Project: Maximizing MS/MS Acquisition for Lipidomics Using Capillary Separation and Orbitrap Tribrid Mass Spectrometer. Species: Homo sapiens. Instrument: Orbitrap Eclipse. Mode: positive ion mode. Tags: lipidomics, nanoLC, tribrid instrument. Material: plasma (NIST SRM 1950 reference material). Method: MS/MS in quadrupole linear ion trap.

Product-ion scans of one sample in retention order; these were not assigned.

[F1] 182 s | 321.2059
m/z;I(rel)
66.9551;0.11
81.0040;0.23
85.1050;0.13
94.8970;0.13
97.0750;0.13
99.0201;1.00
109.0330;0.09
110.9980;0.19
121.1530;0.40
122.9920;0.36
128.9480;0.09
133.0810;0.12
134.9080;0.12
148.9841;0.13
153.0720;0.12
156.9500;0.13
162.8871;0.21
184.8050;0.20
198.9731;0.10
218.9310;0.10
232.8610;0.09
245.1220;0.10
256.8201;0.13
263.1720;0.17
265.0511;0.09
275.1060;0.17
285.1311;0.12
303.0110;0.13

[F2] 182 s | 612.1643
m/z;I(rel)
72.9290;0.17
90.9920;0.04
149.0091;0.11
167.1130;0.04
221.9440;0.04
223.1170;0.12
225.1420;0.05
239.0431;0.09
240.2300;0.07
284.8370;0.03
286.9731;0.14
296.8580;0.07
298.3470;0.04
299.0270;0.21
299.7961;0.03
300.1130;0.05
300.9370;0.11
354.9170;0.29
355.2230;0.22
355.9781;0.27
356.9970;1.00
359.2520;0.03
415.0350;0.06
416.9960;0.11
421.0301;0.14
463.2930;0.04
577.2950;0.06
594.1000;0.05

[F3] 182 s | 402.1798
m/z;I(rel)
72.9950;0.19
90.9190;0.19
99.0600;0.57
100.0151;0.12
128.9000;0.05
149.0250;0.30
149.9830;0.17
157.0051;0.06
166.9790;0.24
168.0320;0.15
171.2030;0.18
185.1180;0.05
221.0791;0.42
222.0840;0.50
222.9710;0.04
225.0520;0.77
226.0381;1.00
227.0701;0.07
228.0051;0.11
239.0710;0.56
239.9800;0.65
281.9211;0.11
295.0600;0.30
296.1340;0.72
299.0880;0.23
299.9531;0.41
313.2800;0.08
313.9920;0.31

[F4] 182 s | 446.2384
m/z;I(rel)
72.9680;0.21
74.0121;0.04
90.9660;0.22
91.9810;0.04
99.1210;0.87
138.9591;0.04
149.0220;0.15
149.9630;0.10
167.0720;0.17
168.0611;0.04
185.1720;0.07
186.2141;0.03
203.0640;0.11
204.1490;0.12
205.0981;0.05
222.1040;0.04
224.9500;0.06
226.0211;0.04
240.9610;0.04
269.1951;0.04
326.0210;0.09
341.9420;0.19
342.8141;0.03
357.2320;0.03
358.1800;0.03
358.9520;0.27
359.9380;1.00
430.1441;0.04

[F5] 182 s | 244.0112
m/z;I(rel)
57.0610;0.04
57.9760;0.07
68.9850;0.47
72.9220;0.05
85.0530;0.04
86.0000;0.04
97.0451;0.13
99.0490;0.05
109.0031;0.07
111.0281;0.04
112.0700;0.05
113.9561;0.14
115.0571;1.00
131.9380;0.07
134.0780;0.07
143.9720;0.05
146.8360;0.07
160.9521;0.05
162.0031;0.45
162.9181;0.04
164.2150;0.05
169.0061;0.05
175.1300;0.04
216.0660;0.07
217.9341;0.22
222.8490;0.04
228.1460;0.09
235.9491;0.07

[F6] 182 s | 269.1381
m/z;I(rel)
55.9651;0.12
56.9420;0.23
57.9870;0.05
69.0681;0.05
70.9861;0.16
83.9280;0.05
85.0440;0.09
88.0150;0.09
94.9410;0.04
96.1150;0.04
99.0780;1.00
100.0320;0.45
111.9990;0.04
127.1500;0.04
135.0750;0.09
136.0510;0.04
148.9330;0.06
150.9781;0.05
153.8481;0.08
156.8321;0.06
157.9060;0.11
164.0841;0.04
182.1060;0.03
187.2020;0.03
195.9720;0.04
199.1620;0.06
211.1891;0.05
252.1760;0.04

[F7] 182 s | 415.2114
m/z;I(rel)
56.9720;0.04
70.9530;0.02
73.0111;0.07
74.1020;0.02
83.0371;0.03
91.0160;0.13
92.0401;0.03
99.0040;0.05
100.9610;0.03
111.0510;0.05
119.0770;1.00
129.0170;0.10
142.0230;0.05
146.9530;0.06
148.0401;0.02
255.1940;0.05
317.2270;0.03
323.2141;0.02
327.2220;0.03
338.1220;0.02
345.0941;0.17
345.8610;0.11
346.2081;0.05
370.3320;0.03
398.2350;0.04

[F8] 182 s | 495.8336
m/z;I(rel)
56.9010;0.22
80.9481;0.15
114.0760;0.18
135.0730;0.29
213.0740;0.23
226.0870;0.17
238.8961;0.16
242.2600;0.23
252.2291;0.17
275.7420;0.15
282.1310;0.16
291.0261;0.18
308.0240;0.15
340.1001;0.15
349.3390;0.14
355.8470;0.18
364.9151;0.23
373.1470;0.29
379.0570;0.15
394.8350;0.14
402.7730;0.13
410.7270;0.22
428.8140;0.15
451.8951;0.32
468.8100;0.14
478.6821;1.00
479.3480;0.41
484.9400;0.18

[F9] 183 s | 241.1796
m/z;I(rel)
56.9900;0.52
68.9990;0.50
71.0641;0.26
73.0520;0.22
83.0621;0.40
91.0380;0.31
92.8741;0.21
95.1040;0.38
100.0451;0.18
105.1260;0.43
106.9160;0.26
109.0691;0.48
113.0530;0.17
114.0490;0.41
121.0320;0.23
125.1540;0.23
141.0321;0.33
149.1020;0.29
156.9371;0.38
159.1220;0.18
180.9451;0.21
185.1990;0.23
187.1220;0.17
197.0230;1.00
199.0441;0.22
212.9670;0.49
215.1460;0.17
223.0530;0.61

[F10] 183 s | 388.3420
m/z;I(rel)
57.0270;0.16
71.0031;0.15
73.0420;0.10
83.0581;0.05
89.1271;0.05
91.0760;0.10
91.9531;0.04
101.0970;0.31
111.1080;0.62
129.0661;1.00
147.0090;0.56
149.1290;0.08
167.0310;0.10
221.9950;0.07
224.0871;0.07
224.8970;0.06
226.1071;0.16
227.0731;0.18
228.0491;0.19
230.0101;0.05
240.3051;0.05
242.0530;0.09
292.9090;0.04
298.8481;0.08
300.0710;0.09
302.0530;0.07
307.3181;0.05
317.0400;0.04

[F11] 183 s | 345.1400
m/z;I(rel)
70.9780;0.22
73.0640;0.09
86.0220;0.07
91.0141;0.06
99.0950;0.12
109.0040;0.11
111.0371;0.05
120.9960;0.05
127.1650;0.05
146.8441;0.06
174.1640;0.07
189.1410;0.08
201.8820;0.05
203.9850;0.29
205.2321;0.05
210.1420;0.09
220.8740;0.05
222.1290;1.00
229.0370;0.11
233.2610;0.05
250.0580;0.06
254.8301;0.10
285.1181;0.11
299.3031;0.08
309.0970;0.06
327.0561;0.31
328.0191;0.12
329.0771;0.07

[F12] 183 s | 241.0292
m/z;I(rel)
54.9740;0.11
57.0720;0.35
69.0730;0.09
79.9360;0.08
86.0540;0.55
88.1141;0.31
96.0730;0.07
110.0051;0.20
111.0431;0.07
114.0870;0.30
125.9881;0.37
127.9550;0.07
137.0671;0.12
139.9330;0.22
143.0350;0.08
157.0140;0.19
158.0001;1.00
159.9700;0.27
169.9371;0.10
175.8150;0.08
182.0470;0.18
185.9460;0.22
189.1381;0.15
197.9871;0.15
200.1520;0.17
213.9801;0.23
215.9771;0.95
233.8290;0.10

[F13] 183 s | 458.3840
m/z;I(rel)
71.0150;0.39
88.0211;0.19
88.8650;0.16
98.9641;0.22
113.0321;0.17
120.9510;0.22
172.1001;0.18
180.9450;0.62
182.0630;0.14
187.1840;0.16
203.1160;1.00
226.9210;0.15
227.8961;0.16
235.1541;0.18
236.1710;0.19
239.1781;0.18
271.2361;0.18
293.0870;0.18
307.9091;0.16
318.2901;0.43
325.2670;0.18
331.0530;0.21
355.9691;0.17
361.9630;0.28
364.1721;0.20
377.8620;0.21
405.0560;0.30
453.9980;0.16

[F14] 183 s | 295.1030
m/z;I(rel)
56.9600;0.19
71.0381;0.07
72.9370;0.30
73.8871;0.09
75.0511;0.07
81.0971;0.09
82.0430;0.05
87.0931;0.08
91.0370;0.13
92.1000;0.18
92.9631;0.08
97.0670;0.12
108.9970;0.06
112.9770;0.05
166.1070;0.07
179.9890;0.08
182.1891;0.09
201.9101;0.08
225.0650;0.07
226.0820;0.44
226.9470;0.73
228.0231;1.00
228.9570;0.13
229.8231;0.20
245.2600;0.05
267.9120;0.09
282.8921;0.06
284.0061;0.32

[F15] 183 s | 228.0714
m/z;I(rel)
54.9061;1.00
55.9411;0.55
56.9900;0.17
59.9690;0.23
66.9490;0.11
70.0840;0.05
70.9640;0.07
72.9820;0.29
74.0430;0.08
80.9980;0.14
83.0371;0.54
84.0380;0.60
85.0151;0.08
86.9121;0.05
88.1200;0.13
95.1310;0.22
97.0451;0.06
105.1420;0.07
107.0880;0.06
109.0730;0.21
110.9970;0.05
120.9041;0.06
123.0770;0.09
144.0911;0.05
151.0141;0.06
182.0511;0.07
200.0710;0.15
210.1720;0.18

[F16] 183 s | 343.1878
m/z;I(rel)
73.0290;0.23
85.0880;0.08
91.0100;0.78
92.9881;0.20
100.0571;0.07
101.1020;0.15
105.0710;0.48
115.1070;0.10
119.0010;0.07
123.0100;0.08
125.0600;0.08
129.0141;0.11
142.8930;0.08
148.9961;0.07
157.1350;0.08
163.0510;1.00
202.0880;0.29
205.0831;0.13
220.0791;0.30
223.1851;0.06
240.1870;0.14
255.1220;0.08
279.2150;0.09
283.0041;0.08
297.3121;0.09
314.9720;0.10
325.2541;0.14
327.0750;0.25

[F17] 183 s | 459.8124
m/z;I(rel)
73.0410;0.32
91.0710;0.39
149.0300;0.79
149.9750;0.38
167.0370;0.73
167.8401;0.27
197.0391;0.13
220.9690;0.63
221.9990;0.37
225.0710;1.00
225.9750;0.98
226.9710;0.26
227.8530;0.16
238.9900;0.83
240.0410;0.83
255.8560;0.16
282.2230;0.16
295.8910;0.26
299.0740;0.99
299.9310;0.95
300.2551;0.19
369.7830;0.20
370.1631;0.14
391.1241;0.18
421.7120;0.51
422.1400;0.16
439.4540;0.19
439.9580;0.46

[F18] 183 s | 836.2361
m/z;I(rel)
90.9930;0.17
108.0510;0.17
167.9631;0.16
207.1220;0.13
223.0950;0.26
226.0800;0.21
226.9591;0.17
227.9810;0.12
268.8750;0.13
299.0740;0.36
299.8651;0.21
300.9660;0.39
302.1710;0.25
343.1350;0.15
355.0090;0.44
356.0500;0.26
357.1470;1.00
357.7890;0.20
358.1540;0.25
358.9610;0.31
422.8680;0.13
534.9630;0.24
574.9100;0.16
582.9860;0.11
688.6230;0.15
721.8000;0.18
778.2261;0.24
785.7410;0.14

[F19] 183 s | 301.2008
m/z;I(rel)
56.9460;0.47
66.9950;0.35
69.0271;0.23
71.0930;0.30
95.0710;0.37
97.0461;0.26
109.0991;0.29
113.0350;0.70
119.0150;0.22
123.0920;0.31
126.1000;0.55
130.9330;0.24
133.0451;0.47
144.9411;0.43
148.9551;0.24
156.9891;0.37
173.1550;0.36
189.0291;0.38
199.2331;0.37
210.9741;0.38
215.0291;0.41
216.0071;0.35
242.0910;1.00
254.9850;0.71
260.0330;0.29
273.0800;0.30
282.7350;0.58
283.0510;0.88

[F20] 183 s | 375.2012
m/z;I(rel)
56.9531;0.38
75.0520;0.25
84.0150;0.34
85.9510;0.48
90.9010;0.54
95.0170;0.43
97.1140;0.30
98.9950;0.74
108.0140;0.33
109.1130;0.52
135.1530;0.38
165.1410;0.30
171.0940;0.28
173.0850;0.34
176.9670;0.41
199.0171;0.26
214.1840;0.63
254.0441;0.28
263.1880;0.29
272.9310;0.32
284.3520;0.32
286.9160;0.70
288.8520;0.53
328.8560;0.28
339.3230;0.61
356.9601;1.00
357.2900;0.46
358.7851;0.30

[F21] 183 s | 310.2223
m/z;I(rel)
57.0161;0.26
58.9810;0.85
60.0460;0.18
81.0170;0.06
94.9890;0.11
97.0231;0.12
99.0300;0.05
101.0630;1.00
106.9330;0.05
123.1161;0.13
123.9440;0.06
131.0260;0.08
145.0340;0.06
149.0301;0.05
153.0050;0.11
160.9100;0.05
179.1230;0.04
181.1861;0.10
204.9851;0.12
236.1440;0.09
246.8950;0.04
249.9240;0.07
250.2500;0.05
256.9480;0.05
263.8121;0.08
265.0070;0.14
282.1740;0.04
292.0540;0.05

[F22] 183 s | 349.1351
m/z;I(rel)
56.9751;0.14
58.9300;0.11
80.9611;0.07
82.9531;0.12
98.9781;0.14
101.0320;1.00
102.1090;0.08
109.0450;0.11
110.9481;0.13
147.0170;0.11
153.0821;0.09
164.9910;0.10
167.1230;0.14
182.0930;0.09
194.7840;0.10
205.1961;0.17
228.0280;0.30
230.7500;0.14
234.0820;0.13
241.2140;0.09
263.2960;0.10
291.3161;0.17
293.2650;0.07
297.0590;0.11
309.0150;0.13
315.0120;0.09
315.8891;0.09
333.0740;0.24

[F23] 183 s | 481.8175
m/z;I(rel)
64.8970;0.22
132.9540;0.24
164.9951;0.37
173.9730;0.16
180.0480;0.17
220.2401;0.14
268.1700;0.14
284.9940;0.17
292.9380;0.16
300.8100;0.20
351.1651;0.15
369.0810;0.20
372.9240;0.20
385.0150;0.13
385.9490;0.25
387.9520;0.15
390.7501;0.37
397.7511;0.16
402.8030;0.25
407.2490;0.14
408.4130;0.60
409.0210;1.00
419.1060;0.14
419.8661;0.17
426.8681;0.91
436.1210;0.26
444.7090;0.23
465.1591;0.39

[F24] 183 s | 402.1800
m/z;I(rel)
56.9480;0.12
70.9700;0.27
83.0021;0.12
149.0141;0.55
151.1451;0.12
168.0011;0.18
210.2650;0.12
220.9440;0.17
222.0140;0.23
223.1440;0.23
223.9851;0.32
224.8980;0.15
226.0020;0.42
227.0660;0.66
227.9300;0.57
239.0731;0.13
240.0860;0.58
241.0090;0.21
242.0230;0.51
283.2261;0.12
297.1320;0.46
298.0940;1.00
299.1601;0.14
299.8181;0.12
300.9770;0.24
302.0250;0.23
315.9550;0.15
356.6790;0.13

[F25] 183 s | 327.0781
m/z;I(rel)
57.0070;0.05
72.9251;0.07
90.9870;0.10
95.1050;0.03
99.0220;0.23
100.1230;0.02
121.0901;0.03
129.0760;0.02
152.0491;0.02
153.1321;0.02
163.9801;0.03
174.9241;0.03
221.1500;0.67
225.0491;0.36
226.7600;0.03
233.0691;0.03
234.0480;0.02
239.0211;1.00
252.0760;0.03

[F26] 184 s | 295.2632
m/z;I(rel)
56.9470;0.04
72.9591;0.22
91.0331;0.22
224.9790;1.00
226.9881;0.17

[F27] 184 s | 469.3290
m/z;I(rel)
99.9560;0.60
100.9071;0.37
115.0670;0.56
120.8950;0.34
127.8630;0.39
162.9930;0.60
195.1490;0.36
199.1620;0.39
207.2151;0.73
210.2201;0.62
219.1691;0.37
223.0350;0.32
226.0871;0.63
232.2470;0.41
262.0840;0.33
287.0940;0.35
322.0710;0.81
329.1541;1.00
332.8170;0.37
340.9411;0.82
347.3021;0.54
349.0540;0.40
351.1110;0.44
367.0330;0.36
397.3750;0.39
422.2610;0.37
433.9620;0.42
451.4320;0.55

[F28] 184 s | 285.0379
m/z;I(rel)
54.9030;0.14
56.9661;0.35
62.9501;0.18
71.0500;0.23
82.9860;0.11
85.0710;0.19
88.0100;0.19
89.0760;0.16
94.9710;0.18
99.0480;0.53
109.0071;0.13
121.0340;0.13
123.1041;0.17
125.0650;0.24
142.0700;0.21
142.9580;0.12
144.1030;0.24
159.9270;0.39
161.1310;0.19
164.8460;0.11
170.0531;0.11
173.1190;0.11
215.9980;0.26
233.8850;0.17
249.1811;0.14
256.9951;0.11
268.9500;1.00
270.8220;0.11

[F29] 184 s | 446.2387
m/z;I(rel)
57.0290;0.18
71.0910;0.24
72.9240;0.22
73.9120;0.02
75.0120;0.02
91.0800;0.20
92.0631;0.03
93.0331;0.04
99.0430;0.17
148.9800;1.00
149.9150;0.03
151.0490;0.04
166.9561;0.26
168.1090;0.03
168.9970;0.04
222.9560;0.04
224.9810;0.04
324.9051;0.02
325.8670;0.03
326.9901;0.04
340.8421;0.02
342.9370;0.09
344.8781;0.03
358.9911;0.15
360.0891;0.05
360.8460;0.29
361.2190;0.27
379.0040;0.02

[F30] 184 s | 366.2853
m/z;I(rel)
56.9130;0.93
58.9731;0.29
71.0890;0.13
95.0420;0.09
101.0900;1.00
103.0340;0.14
115.1450;0.42
125.9530;0.09
157.0280;0.11
158.9291;0.13
163.0391;0.11
166.9370;0.10
184.0820;0.12
185.1370;0.10
185.8020;0.10
199.0600;0.18
219.9771;0.19
221.2091;0.11
225.0461;0.27
229.9220;0.08
258.2560;0.11
261.1070;0.11
292.1550;0.08
294.0420;0.13
300.9731;0.08
306.2730;0.12
307.2231;0.13
349.2030;0.19
